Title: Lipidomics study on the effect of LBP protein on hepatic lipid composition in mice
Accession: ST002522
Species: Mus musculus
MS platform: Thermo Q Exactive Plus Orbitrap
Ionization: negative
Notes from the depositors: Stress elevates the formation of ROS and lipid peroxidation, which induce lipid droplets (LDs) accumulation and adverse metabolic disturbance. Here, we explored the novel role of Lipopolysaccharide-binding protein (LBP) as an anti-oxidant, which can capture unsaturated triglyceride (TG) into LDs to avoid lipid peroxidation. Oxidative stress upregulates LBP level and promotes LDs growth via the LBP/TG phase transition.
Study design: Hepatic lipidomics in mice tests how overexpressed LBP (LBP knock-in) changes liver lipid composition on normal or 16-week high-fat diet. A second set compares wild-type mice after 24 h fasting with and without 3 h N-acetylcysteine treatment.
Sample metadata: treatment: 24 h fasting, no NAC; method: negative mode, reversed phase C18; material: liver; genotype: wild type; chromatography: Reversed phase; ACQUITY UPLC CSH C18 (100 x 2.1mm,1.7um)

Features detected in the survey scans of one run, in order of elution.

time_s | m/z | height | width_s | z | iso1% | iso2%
216 | 579.3423 | 1.0e5 | 8 | 1 | 35 | -
216 | 719.4308 | 8.9e4 | 8 | - | - | -
218 | 587.3743 | 7.7e5 | 10 | 1 | 36 | 9
218 | 455.1897 | 3.9e5 | 11 | 1 | 36 | 9
218 | 577.3456 | 2.8e5 | 10 | - | - | -
219 | 541.3681 | 3.0e5 | 10 | 1 | 29 | -
219 | 481.3323 | 1.6e5 | 10 | 1 | 32 | -
219 | 604.3643 | 1.3e5 | 11 | 1 | 39 | -
219 | 492.1818 | 1.0e5 | 10 | 1 | 29 | -
219 | 440.1424 | 6.3e4 | 14 | - | - | -
221 | 450.1715 | 5.4e5 | 15 | 1 | 33 | 6
221 | 305.2484 | 5.2e5 | 13 | 1 | 19 | -
221 | 684.4069 | 5.0e5 | 14 | 1 | 49 | 20
221 | 398.2700 | 4.4e5 | 10 | 1 | 23 | -
221 | 367.1581 | 3.8e5 | 15 | 1 | 22 | -
221 | 710.4224 | 3.3e5 | 10 | 1 | 65 | 19
221 | 701.3514 | 3.3e5 | 13 | 1 | 52 | 17
221 | 668.4122 | 2.3e5 | 13 | 1 | 48 | -
221 | 403.1792 | 1.6e5 | 11 | 1 | 24 | -
221 | 694.4271 | 1.5e5 | 10 | 1 | 42 | -
221 | 760.5190 | 1.5e5 | 10 | 1 | 63 | -
221 | 434.1765 | 1.3e5 | 17 | 1 | 26 | -
221 | 436.3044 | 1.1e5 | 10 | 1 | 33 | -
221 | 421.1690 | 9.5e4 | 14 | - | - | -
221 | 646.3910 | 7.0e4 | 17 | 1 | 57 | -
221 | 672.4069 | 7.0e4 | 10 | 1 | 50 | -
221 | 732.4050 | 6.2e4 | 20 | 1 | 60 | -
221 | 361.1633 | 6.1e4 | 17 | - | - | -
221 | 599.3746 | 5.9e4 | 10 | 1 | 42 | -
221 | 473.1608 | 5.9e4 | 10 | - | - | -
223 | 412.1559 | 9.3e4 | 17 | 1 | 39 | -
226 | 447.3119 | 7.2e4 | 14 | - | - | -
226 | 428.1612 | 5.9e4 | 34 | - | - | -
228 | 663.2506 | 6.8e4 | 11 | 1 | 30 | -
228 | 737.2547 | 6.1e4 | 13 | - | - | -
229 | 533.2918 | 9.3e5 | 13 | 1 | 32 | 5
229 | 550.2826 | 2.2e5 | 10 | 1 | 29 | -
229 | 669.2671 | 1.1e5 | 14 | 1 | 39 | -
229 | 595.2632 | 7.5e4 | 11 | 1 | 28 | -
229 | 523.2627 | 7.4e4 | 11 | - | - | -
230 | 601.2800 | 2.0e5 | 13 | 1 | 32 | -
230 | 448.1562 | 9.1e4 | 18 | 1 | 29 | -
230 | 731.2372 | 5.8e4 | 13 | 1 | 26 | -
232 | 354.3011 | 1.3e5 | 11 | 1 | 29 | -
233 | 403.2641 | 2.7e5 | 11 | 1 | 30 | -
233 | 859.5367 | 9.1e4 | 13 | 1 | 48 | 18
233 | 727.3668 | 6.1e4 | 10 | 1 | 55 | -
236 | 393.1738 | 1.2e5 | 10 | 1 | 28 | -
237 | 596.3940 | 3.7e5 | 13 | 1 | 37 | 7
237 | 739.3672 | 1.2e5 | 10 | 1 | 43 | -
239 | 394.3325 | 5.4e5 | 20 | 1 | 26 | 4
239 | 625.3899 | 7.5e4 | 17 | 1 | 45 | -
243 | 476.1870 | 7.0e5 | 9 | 1 | 34 | 8
243 | 710.4226 | 1.8e5 | 10 | 1 | 64 | -
243 | 460.1925 | 1.6e5 | 10 | 1 | 29 | -
243 | 447.1845 | 1.4e5 | 7 | 1 | 34 | -
243 | 736.4382 | 1.1e5 | 8 | 1 | 65 | 25
243 | 622.4096 | 6.9e4 | 14 | - | - | -
243 | 466.1582 | 6.6e4 | 6 | - | - | -
244 | 762.4538 | 6.6e5 | 7 | 1 | 61 | 19
244 | 429.1950 | 1.9e5 | 7 | 1 | 25 | -
244 | 694.4283 | 7.2e4 | 10 | 1 | 54 | -
244 | 509.1448 | 6.7e4 | 9 | - | - | -
244 | 734.4208 | 5.8e4 | 7 | - | - | -
246 | 437.3040 | 3.2e5 | 8 | 1 | 28 | 31
246 | 746.4591 | 1.9e5 | 7 | 1 | 53 | -
246 | 450.1632 | 1.3e5 | 6 | 1 | 29 | 34
246 | 586.1860 | 6.7e4 | 10 | - | - | -
246 | 682.5924 | 5.8e4 | 4 | - | - | -
247 | 447.3327 | 7.9e5 | 10 | 1 | 23 | -
247 | 686.4224 | 6.3e5 | 6 | 1 | 54 | 15
247 | 670.4280 | 3.4e5 | 7 | 1 | 54 | -
247 | 722.5041 | 2.5e5 | 15 | 1 | 54 | -
247 | 518.1976 | 2.4e5 | 8 | 1 | 38 | -
247 | 634.3911 | 1.9e5 | 11 | 1 | 51 | -
247 | 479.1947 | 1.3e5 | 11 | - | - | -
247 | 663.5369 | 6.5e4 | 7 | - | - | -
247 | 481.1905 | 5.9e4 | 6 | - | - | -
249 | 376.1288 | 3.8e5 | 12 | 1 | 22 | -
249 | 423.1457 | 1.4e5 | 14 | - | - | -
249 | 513.2319 | 1.1e5 | 8 | - | - | -
249 | 522.1936 | 1.0e5 | 14 | - | - | -
249 | 789.5679 | 9.1e4 | 12 | - | - | -
249 | 767.6223 | 9.1e4 | 8 | - | - | -
249 | 475.3096 | 7.9e4 | 7 | - | - | -
249 | 667.4433 | 7.7e4 | 21 | - | - | -
249 | 467.2397 | 6.2e4 | 11 | - | - | -
249 | 354.1508 | 6.1e4 | 12 | - | - | -
250 | 299.2590 | 3.8e5 | 22 | 1 | 21 | -
250 | 353.2698 | 2.8e5 | 10 | 1 | 14 | -
250 | 608.3965 | 1.8e5 | 12 | 1 | 36 | -
250 | 431.1123 | 1.8e5 | 12 | - | - | -
250 | 462.8794 | 1.5e5 | 30 | - | - | -
250 | 427.1142 | 1.5e5 | 12 | - | - | -
250 | 221.1544 | 1.4e5 | 44 | - | - | -
250 | 763.5519 | 1.4e5 | 14 | 1 | 50 | -
250 | 402.8848 | 1.3e5 | 27 | - | - | -
250 | 493.2409 | 1.1e5 | 14 | - | - | -
250 | 696.5685 | 1.1e5 | 24 | - | - | -
250 | 242.1759 | 1.0e5 | 25 | - | - | -
